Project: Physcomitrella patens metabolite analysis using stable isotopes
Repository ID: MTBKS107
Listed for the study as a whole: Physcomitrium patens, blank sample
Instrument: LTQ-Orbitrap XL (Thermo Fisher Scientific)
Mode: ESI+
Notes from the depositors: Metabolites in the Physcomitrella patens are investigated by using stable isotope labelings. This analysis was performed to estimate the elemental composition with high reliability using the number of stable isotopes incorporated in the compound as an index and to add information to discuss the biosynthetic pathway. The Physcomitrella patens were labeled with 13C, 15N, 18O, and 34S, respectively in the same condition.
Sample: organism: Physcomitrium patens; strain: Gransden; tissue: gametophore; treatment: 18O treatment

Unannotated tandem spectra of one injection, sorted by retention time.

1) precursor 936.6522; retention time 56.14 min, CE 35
major, 20-100%: 428.987 / 659.465 / 683.377
minor, 0-20%: 281.065 / 313.253 / 314.330 / 341.152 / 355.122 / 371.056 / 405.250 / 445.004 / 497.400 / 502.826 / 518.767 / 578.442 / 595.433 / 657.325 / 777.587

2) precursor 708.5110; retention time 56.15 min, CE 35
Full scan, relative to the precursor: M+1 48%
major, 20-100%: 663.332 / 664.364
minor, 0-20%: 607.293 / 608.335

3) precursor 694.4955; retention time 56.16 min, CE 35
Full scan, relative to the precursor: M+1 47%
major, 20-100%: 663.273
minor, 0-20%: 607.300

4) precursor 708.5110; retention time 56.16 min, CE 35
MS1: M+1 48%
major, 20-100%: 663.381 / 664.292
minor, 0-20%: 607.336 / 608.351

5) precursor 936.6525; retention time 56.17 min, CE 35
major, 20-100%: 428.934 / 659.497 / 683.433
minor, 0-20%: 281.196 / 325.140 / 341.045 / 355.077 / 371.038 / 405.070 / 445.070 / 497.455 / 502.975 / 521.480 / 578.577 / 595.640 / 657.363 / 658.708 / 777.707

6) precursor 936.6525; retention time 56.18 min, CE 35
major, 20-100%: 578.544 / 657.446 / 658.462 / 659.422 / 725.363 / 831.179
minor, 0-20%: 313.340 / 485.392 / 533.381 / 535.837 / 565.839 / 669.347 / 683.445 / 776.725 / 807.397 / 818.403 / 833.563 / 919.599

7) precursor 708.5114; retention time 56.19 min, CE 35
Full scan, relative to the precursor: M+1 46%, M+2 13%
major, 20-100%: 663.318 / 664.358
minor, 0-20%: 607.269 / 608.296

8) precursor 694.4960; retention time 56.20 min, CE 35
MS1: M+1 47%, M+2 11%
major, 20-100%: 663.249
minor, 0-20%: 607.233

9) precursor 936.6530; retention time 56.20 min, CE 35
major, 20-100%: 429.041 / 659.401 / 683.457
minor, 0-20%: 266.907 / 313.156 / 325.157 / 338.393 / 341.064 / 355.136 / 371.101 / 405.150 / 445.009 / 497.346 / 521.343 / 578.553 / 594.555 / 657.498 / 777.494

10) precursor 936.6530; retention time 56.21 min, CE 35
major, 20-100%: 656.862 / 657.475 / 683.359 / 684.647
minor, 0-20%: 313.261 / 338.359 / 557.775 / 578.707 / 594.575 / 595.529 / 611.551 / 775.545 / 776.522 / 783.553 / 837.689 / 856.001 / 905.961 / 918.925

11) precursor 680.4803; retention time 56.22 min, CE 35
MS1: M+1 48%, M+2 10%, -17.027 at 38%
major, 20-100%: 662.536 / 663.448
minor, 0-20%: 228.016 / 327.332 / 438.354 / 551.342 / 593.752 / 599.656 / 616.861 / 623.787 / 631.419 / 634.361 / 649.166 / 661.356

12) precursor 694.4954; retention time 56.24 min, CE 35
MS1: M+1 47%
major, 20-100%: 663.340 / 664.339
minor, 0-20%: 607.311

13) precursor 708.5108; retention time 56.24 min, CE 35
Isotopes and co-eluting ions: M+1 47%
major, 20-100%: 663.305
minor, 0-20%: 607.267

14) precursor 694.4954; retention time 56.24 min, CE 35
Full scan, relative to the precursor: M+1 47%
major, 20-100%: 663.534 / 664.353
minor, 0-20%: 608.297

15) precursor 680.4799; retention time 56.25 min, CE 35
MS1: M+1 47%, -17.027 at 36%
major, 20-100%: 649.363 / 662.755 / 663.420
minor, 0-20%: 327.085 / 494.496 / 531.432 / 567.356 / 577.455 / 591.559 / 598.325 / 607.551 / 613.432 / 617.645 / 621.581 / 631.378 / 635.184 / 644.274 / 661.445

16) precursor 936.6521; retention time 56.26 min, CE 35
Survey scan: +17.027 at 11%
major, 20-100%: 429.038 / 659.525 / 683.397
minor, 0-20%: 281.157 / 325.170 / 341.051 / 355.107 / 370.910 / 405.264 / 444.724 / 445.343 / 497.477 / 502.925 / 521.402 / 657.340 / 658.388 / 684.429 / 777.572

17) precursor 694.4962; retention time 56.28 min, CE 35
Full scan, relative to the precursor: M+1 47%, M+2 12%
major, 20-100%: 663.346 / 664.325
minor, 0-20%: 607.232

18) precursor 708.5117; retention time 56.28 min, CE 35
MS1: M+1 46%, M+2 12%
major, 20-100%: 663.309
minor, 0-20%: 607.356

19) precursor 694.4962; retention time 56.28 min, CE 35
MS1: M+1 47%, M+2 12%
major, 20-100%: 664.240
minor, 0-20%: 608.385

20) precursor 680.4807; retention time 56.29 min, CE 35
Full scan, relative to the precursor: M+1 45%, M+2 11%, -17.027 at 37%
major, 20-100%: 631.354 / 663.458
minor, 0-20%: 255.299 / 327.302 / 370.845 / 383.435 / 446.797 / 564.552 / 599.516 / 613.521 / 617.503 / 620.719 / 630.200 / 637.632 / 644.961 / 649.432 / 661.440 / 662.648

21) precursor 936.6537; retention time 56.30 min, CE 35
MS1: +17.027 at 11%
major, 20-100%: 355.110 / 429.048 / 657.416 / 659.339 / 683.373
minor, 0-20%: 267.164 / 281.157 / 325.060 / 341.126 / 371.028 / 405.288 / 444.902 / 497.430 / 518.761 / 521.434 / 684.373 / 776.750 / 777.668

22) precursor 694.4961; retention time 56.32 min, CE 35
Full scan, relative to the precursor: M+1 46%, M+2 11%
major, 20-100%: 663.332 / 664.361
minor, 0-20%: 607.255

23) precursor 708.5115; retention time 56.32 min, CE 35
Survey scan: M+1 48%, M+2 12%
major, 20-100%: 663.308
minor, 0-20%: 607.298

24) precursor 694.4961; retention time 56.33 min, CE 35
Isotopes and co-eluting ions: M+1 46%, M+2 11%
major, 20-100%: 663.450 / 664.350
minor, 0-20%: 608.343

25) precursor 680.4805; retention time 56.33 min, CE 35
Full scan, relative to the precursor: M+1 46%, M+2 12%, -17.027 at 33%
major, 20-100%: 663.150
minor, 0-20%: 327.304 / 599.517 / 603.639 / 606.601 / 613.564 / 630.472 / 631.419 / 634.765 / 649.264 / 661.646

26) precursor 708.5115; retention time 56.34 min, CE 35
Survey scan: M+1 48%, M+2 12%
major, 20-100%: 663.316 / 664.313
minor, 0-20%: 607.304 / 608.256

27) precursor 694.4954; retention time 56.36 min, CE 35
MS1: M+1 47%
major, 20-100%: 663.321 / 664.314
minor, 0-20%: 607.215

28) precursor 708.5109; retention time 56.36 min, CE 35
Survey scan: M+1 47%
major, 20-100%: 663.287
minor, 0-20%: 607.353

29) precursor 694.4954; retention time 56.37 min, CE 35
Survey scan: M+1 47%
major, 20-100%: 663.554 / 664.358
minor, 0-20%: 608.392

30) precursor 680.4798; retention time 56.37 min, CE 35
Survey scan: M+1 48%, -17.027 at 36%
major, 20-100%: 649.257 / 662.650 / 663.370
minor, 0-20%: 327.226 / 433.139 / 466.149 / 492.475 / 549.790 / 568.069 / 595.599 / 613.658 / 616.972 / 620.654 / 624.396 / 631.345 / 634.594 / 635.447 / 645.327

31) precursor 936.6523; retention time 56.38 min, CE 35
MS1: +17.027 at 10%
major, 20-100%: 428.946 / 657.434 / 658.406 / 659.367 / 683.398
minor, 0-20%: 281.013 / 325.074 / 341.116 / 355.105 / 371.001 / 405.264 / 444.452 / 445.129 / 497.394 / 521.322 / 684.406 / 776.796 / 777.672

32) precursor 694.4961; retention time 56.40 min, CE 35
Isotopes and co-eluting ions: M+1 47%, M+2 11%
major, 20-100%: 663.326 / 664.357
minor, 0-20%: 607.316

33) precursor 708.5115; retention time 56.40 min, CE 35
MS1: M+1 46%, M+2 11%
major, 20-100%: 663.276
minor, 0-20%: 607.287

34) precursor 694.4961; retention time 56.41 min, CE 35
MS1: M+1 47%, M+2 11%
major, 20-100%: 664.183
minor, 0-20%: 608.398

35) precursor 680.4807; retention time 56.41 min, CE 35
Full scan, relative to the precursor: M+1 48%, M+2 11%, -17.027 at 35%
major, 20-100%: 662.685 / 663.378
minor, 0-20%: 593.498 / 599.295 / 617.128 / 620.602 / 623.494 / 624.259 / 631.070 / 631.734 / 649.193 / 661.440

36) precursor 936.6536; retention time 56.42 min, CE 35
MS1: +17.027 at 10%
major, 20-100%: 657.391 / 658.654 / 659.538 / 683.417 / 684.435
minor, 0-20%: 281.123 / 325.199 / 341.010 / 355.170 / 370.981 / 429.069 / 445.061 / 495.300 / 521.456 / 685.466 / 775.575 / 776.581 / 777.594

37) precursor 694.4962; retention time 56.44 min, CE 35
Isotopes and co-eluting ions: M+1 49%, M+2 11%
major, 20-100%: 663.325 / 664.431
minor, 0-20%: 607.321

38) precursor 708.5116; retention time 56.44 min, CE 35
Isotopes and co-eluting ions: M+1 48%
major, 20-100%: 663.261
minor, 0-20%: 607.311

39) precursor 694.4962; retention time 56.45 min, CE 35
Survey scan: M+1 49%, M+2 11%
major, 20-100%: 663.679 / 664.384
minor, 0-20%: 608.290

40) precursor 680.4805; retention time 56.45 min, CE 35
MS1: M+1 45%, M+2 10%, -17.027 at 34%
major, 20-100%: 663.370
minor, 0-20%: 300.917 / 327.148 / 425.297 / 465.962 / 491.202 / 599.478 / 605.298 / 606.466 / 613.478 / 617.211 / 619.608 / 623.838 / 631.212 / 645.378 / 649.296 / 661.594 / 662.554

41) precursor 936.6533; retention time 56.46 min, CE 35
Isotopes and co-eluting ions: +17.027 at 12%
major, 20-100%: 657.347 / 658.387 / 659.432 / 683.394 / 684.350
minor, 0-20%: 281.120 / 325.086 / 341.083 / 355.160 / 370.985 / 429.064 / 444.995 / 495.463 / 521.454 / 685.513 / 775.558 / 776.559 / 777.417

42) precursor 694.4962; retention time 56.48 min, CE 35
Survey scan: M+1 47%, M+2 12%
major, 20-100%: 663.298 / 664.438
minor, 0-20%: 607.318

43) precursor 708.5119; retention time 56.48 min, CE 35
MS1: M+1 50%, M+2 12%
major, 20-100%: 663.278
minor, 0-20%: 607.319

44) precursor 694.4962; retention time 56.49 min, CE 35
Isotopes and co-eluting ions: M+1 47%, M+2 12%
major, 20-100%: 663.455 / 664.312
minor, 0-20%: 607.541 / 608.453

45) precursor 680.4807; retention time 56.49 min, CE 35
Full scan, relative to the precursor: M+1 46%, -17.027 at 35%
major, 20-100%: 631.392 / 649.283 / 662.994 / 663.631
minor, 0-20%: 256.314 / 327.154 / 335.304 / 534.801 / 592.870 / 599.098 / 617.524 / 624.316 / 630.481 / 635.327 / 645.200 / 648.137 / 661.443 / 662.287

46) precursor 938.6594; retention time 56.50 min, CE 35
major, 20-100%: 657.364 / 683.407 / 684.404
minor, 0-20%: 325.040 / 341.111 / 347.190 / 355.075 / 370.997 / 405.315 / 429.113 / 444.919 / 495.454 / 521.382 / 658.417 / 659.506 / 775.523 / 776.641 / 777.683

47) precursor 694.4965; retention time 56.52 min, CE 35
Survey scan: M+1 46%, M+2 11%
major, 20-100%: 663.316 / 664.323
minor, 0-20%: 607.275

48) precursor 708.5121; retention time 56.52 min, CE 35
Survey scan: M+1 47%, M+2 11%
major, 20-100%: 663.297
minor, 0-20%: 607.300

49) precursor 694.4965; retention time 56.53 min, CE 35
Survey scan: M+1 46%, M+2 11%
major, 20-100%: 663.501 / 664.308
minor, 0-20%: 608.345

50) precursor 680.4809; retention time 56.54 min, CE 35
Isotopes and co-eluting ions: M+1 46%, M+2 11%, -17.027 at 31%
major, 20-100%: 631.533 / 649.047 / 662.558 / 663.405
minor, 0-20%: 307.828 / 327.224 / 419.302 / 438.382 / 446.771 / 607.410 / 613.196 / 619.397 / 620.106 / 622.686 / 630.440 / 634.484 / 649.796 / 661.553

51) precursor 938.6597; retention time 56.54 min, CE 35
major, 20-100%: 657.366 / 658.421 / 659.495 / 683.396 / 684.393
minor, 0-20%: 281.246 / 341.078 / 355.173 / 371.108 / 405.248 / 428.998 / 444.962 / 495.289 / 521.359 / 685.472 / 775.508 / 776.515 / 777.648

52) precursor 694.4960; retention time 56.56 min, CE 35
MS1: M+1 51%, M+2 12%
major, 20-100%: 663.312 / 664.320
minor, 0-20%: 607.359

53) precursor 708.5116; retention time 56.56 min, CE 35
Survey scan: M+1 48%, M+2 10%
major, 20-100%: 663.298
minor, 0-20%: 607.401

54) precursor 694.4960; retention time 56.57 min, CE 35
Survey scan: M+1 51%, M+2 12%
major, 20-100%: 663.293 / 664.311
minor, 0-20%: 607.318 / 608.374

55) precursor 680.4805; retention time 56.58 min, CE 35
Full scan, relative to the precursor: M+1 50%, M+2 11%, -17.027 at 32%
major, 20-100%: 649.140 / 662.639 / 663.410
minor, 0-20%: 265.245 / 282.213 / 327.246 / 421.380 / 491.290 / 603.719 / 613.381 / 616.444 / 623.385 / 624.218 / 631.199 / 633.790 / 636.986 / 645.495 / 661.476

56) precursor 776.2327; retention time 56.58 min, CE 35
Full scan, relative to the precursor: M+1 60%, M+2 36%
major, 20-100%: 281.062 / 341.135 / 355.203 / 370.921 / 429.082 / 445.294 / 502.890 / 739.894 / 740.703
minor, 0-20%: 248.985 / 251.116 / 267.117 / 297.058 / 298.798 / 444.682 / 518.898 / 717.453 / 757.590

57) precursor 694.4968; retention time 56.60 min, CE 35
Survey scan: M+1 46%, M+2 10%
major, 20-100%: 663.373 / 664.300
minor, 0-20%: 607.295 / 662.754

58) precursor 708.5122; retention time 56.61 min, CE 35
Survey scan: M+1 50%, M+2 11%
major, 20-100%: 663.280
minor, 0-20%: 607.290

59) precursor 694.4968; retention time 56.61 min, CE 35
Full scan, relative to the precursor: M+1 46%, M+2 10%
major, 20-100%: 663.467 / 664.329
minor, 0-20%: 608.393

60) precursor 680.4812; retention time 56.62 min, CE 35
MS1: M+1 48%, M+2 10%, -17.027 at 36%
major, 20-100%: 662.543 / 663.282
minor, 0-20%: 297.784 / 327.267 / 387.380 / 402.336 / 531.197 / 594.600 / 603.617 / 613.550 / 623.311 / 624.377 / 630.695 / 631.409 / 637.711 / 645.159 / 648.430 / 649.503
